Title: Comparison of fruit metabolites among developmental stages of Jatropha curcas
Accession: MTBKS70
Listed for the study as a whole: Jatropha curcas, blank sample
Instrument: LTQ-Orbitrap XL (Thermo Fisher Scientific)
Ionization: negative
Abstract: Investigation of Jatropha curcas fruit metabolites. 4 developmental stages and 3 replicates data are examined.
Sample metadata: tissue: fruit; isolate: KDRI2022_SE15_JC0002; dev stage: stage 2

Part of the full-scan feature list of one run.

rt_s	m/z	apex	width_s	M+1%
973	443.250	1.6e5	7	-
973	351.071	1.2e5	11	-
974	305.066	5.8e5	9	-
974	299.076	4.8e5	9	-
978	335.004	4.6e5	16	16
978	307.009	2.8e5	10	-
978	656.056	1.2e5	17	-
978	229.155	1.1e5	7	-
980	739.186	6.6e5	8	38
981	843.181	1.8e5	19	43
981	483.063	1.1e5	8	-
983	519.053	9.2e5	12	20
983	546.072	5.6e5	12	24
983	472.157	1.2e5	8	-
985	832.185	1.0e6	12	37
985	703.045	5.4e5	12	30
985	617.098	1.6e5	12	27
985	251.103	1.4e5	10	-
985	573.072	1.4e5	10	-
985	483.059	1.4e5	10	-
985	371.097	1.3e5	12	-
985	1283.145	1.3e5	10	38
985	976.264	1.0e5	8	-
986	407.069	1.2e5	9	-
988	568.070	1.0e6	168	25
988	440.927	6.5e5	94	-
988	266.964	5.0e5	158	10
988	384.078	2.8e5	94	-
988	865.295	1.2e5	51	37
990	597.144	1.8e5	9	-
990	208.063	1.3e5	158	-
992	302.171	3.4e5	7	-
992	544.297	1.8e5	9	-
992	625.233	1.6e5	9	37
992	570.276	1.6e5	7	-
992	497.129	1.3e5	7	-
992	278.114	1.1e5	7	-
993	299.077	1.6e5	9	-
995	189.040	1.3e5	20	-
997	555.154	3.4e5	9	-
997	803.092	1.9e5	9	-
997	252.051	1.6e5	11	-
997	426.014	1.5e5	7	-
997	386.108	1.2e5	7	-
997	557.207	1.1e5	7	-
999	983.061	4.8e5	12	35
999	679.077	2.0e5	9	28
999	411.126	1.4e5	7	-
999	732.061	1.0e5	23	50
1000	647.123	6.6e5	9	25
1000	957.082	1.3e5	21	60
1002	413.165	6.2e5	9	16
1002	1178.427	4.3e5	160	-
1002	179.035	3.4e5	9	-
1002	221.962	2.7e5	163	-
1002	707.181	2.0e5	7	-
1002	310.092	1.6e5	11	-
1004	264.967	7.4e5	158	-
1004	570.067	6.6e5	157	-
1004	438.930	5.0e5	90	-
1004	442.924	3.6e5	87	-
1004	1448.787	2.1e5	158	-
1004	899.222	1.8e5	9	-
1004	441.931	1.4e5	21	-
1004	409.045	1.4e5	11	-
1006	538.185	2.6e5	7	22
1006	445.229	2.1e5	9	29
1008	221.093	1.4e5	7	-
1009	393.140	3.4e5	9	23
1009	287.026	2.9e5	9	-
1009	1025.071	1.8e5	11	48
1009	399.529	1.6e5	49	-
1009	350.048	1.1e5	9	-
1011	639.118	2.9e5	11	31
1011	272.077	2.1e5	9	-
1011	227.056	1.2e5	12	-
1013	698.213	3.8e5	155	-
1013	1319.647	1.6e5	105	-
1015	145.050	3.5e5	9	-
1015	399.028	3.5e5	35	-
1015	831.087	3.3e5	14	48
1015	442.091	3.1e5	9	-
1015	759.197	1.5e5	9	33
1017	627.155	8.0e5	11	28
1017	484.080	2.5e5	18	-
1017	737.082	2.1e5	16	72
1017	519.053	1.1e5	12	-
1018	1145.683	5.6e5	173	-
1018	304.112	2.1e5	155	-
1018	253.056	1.6e5	14	-
1018	414.139	1.3e5	12	-
1022	323.134	4.7e5	9	-
1022	815.056	3.1e5	47	51
1022	208.054	2.1e5	35	-
1022	243.050	2.1e5	9	-
1022	861.062	1.9e5	31	52
1022	489.197	1.1e5	9	-
1024	161.024	1.0e5	8	-
1025	1011.254	9.4e5	10	56
1025	671.092	9.3e5	10	35
1025	650.207	9.2e5	8	29
1025	287.055	6.1e5	8	-
1025	514.119	5.0e5	10	22
1025	137.024	3.1e5	10	-
1025	541.119	1.4e5	7	31
1025	1251.192	1.3e5	7	71
1025	313.092	1.1e5	12	-
1025	675.086	1.1e5	8	-
1027	1195.297	3.5e5	10	53
1027	244.082	3.3e5	10	-
1027	847.286	2.6e5	8	-
1027	796.228	1.4e5	7	33
1027	660.140	1.3e5	14	-
1027	477.103	1.1e5	12	-
1029	633.121	5.0e5	15	35
1029	946.253	4.9e5	14	41
1029	817.113	2.7e5	12	35
1029	373.113	2.2e5	8	-
1029	993.308	1.9e5	7	-
1029	597.128	1.7e5	8	-
1029	744.263	1.4e5	7	-
1029	639.054	1.2e5	8	66
1030	633.072	2.9e5	10	35
1030	279.098	2.5e5	8	-
1032	949.187	4.7e5	10	44
1032	203.082	1.3e5	8	-
1032	451.108	1.2e5	18	-
1034	329.087	1.9e5	8	-
1034	299.077	1.6e5	8	-
1034	293.114	1.4e5	8	-
1034	405.176	1.4e5	8	-
1034	837.098	1.4e5	8	42
1034	283.082	1.3e5	22	-
1034	692.139	1.0e5	7	-
1035	343.030	6.5e5	8	15
1035	611.160	4.0e5	8	24
1035	229.155	2.6e5	8	-
1035	474.245	2.3e5	10	-
1037	1081.229	3.3e5	8	42
1037	643.186	2.9e5	12	38
1037	443.191	1.5e5	8	-
1037	767.166	1.5e5	10	-
1037	1283.147	1.2e5	8	60
1039	546.072	4.6e5	12	21
1039	313.056	2.2e5	12	-
1039	271.045	2.1e5	10	-
1039	573.072	2.0e5	10	-
1039	601.118	1.7e5	17	23
1039	617.098	1.7e5	12	19
1039	323.134	1.6e5	8	-
1039	529.082	1.6e5	10	-
1039	581.044	1.4e5	10	-
1039	551.064	1.3e5	8	-
1039	1452.249	1.2e5	7	-
1039	1097.472	1.1e5	10	75
1039	505.058	1.1e5	8	-
1039	1085.201	1.0e5	7	35
1040	619.129	4.2e5	17	35
1040	483.061	1.4e5	10	-
1040	395.072	1.3e5	8	-
1040	683.145	1.3e5	19	-
1042	769.145	7.7e5	8	30
1042	331.066	3.0e5	15	-
1042	637.139	1.6e5	17	29
1042	158.082	1.1e5	8	-
1043	634.169	2.1e5	8	31
1043	586.051	1.6e5	10	55
1043	541.053	1.5e5	8	-
1045	627.566	9.1e5	17	60
1045	1313.119	5.6e5	15	52
1045	613.175	2.2e5	9	-
1045	378.075	1.6e5	8	-
1045	559.223	1.6e5	7	-
1045	579.191	1.2e5	7	-
1047	656.056	7.2e5	14	54
1047	987.093	3.9e5	10	50
1047	649.154	3.2e5	9	75
1047	659.181	2.9e5	9	-
1047	209.045	1.8e5	9	-
1047	926.242	1.5e5	9	55
1047	678.195	1.5e5	7	25
1047	672.157	1.2e5	9	31
1047	1049.287	1.2e5	64	-
1047	613.110	1.0e5	7	-
1049	403.124	3.0e5	9	-
1050	706.576	3.3e5	9	51
1050	373.113	1.6e5	9	-
1052	627.155	8.3e5	12	27
1052	327.108	1.9e5	9	-
1052	337.113	1.2e5	7	-
1054	769.197	4.8e5	9	52
1054	469.061	1.6e5	27	-
1054	728.269	1.5e5	7	-
1054	319.096	1.4e5	9	-
1054	797.140	1.4e5	9	-
1054	1072.299	1.2e5	9	78
1056	675.191	6.4e5	9	33
1056	621.072	4.1e5	11	29
1056	744.180	1.8e5	7	32
1056	441.078	1.7e5	7	-
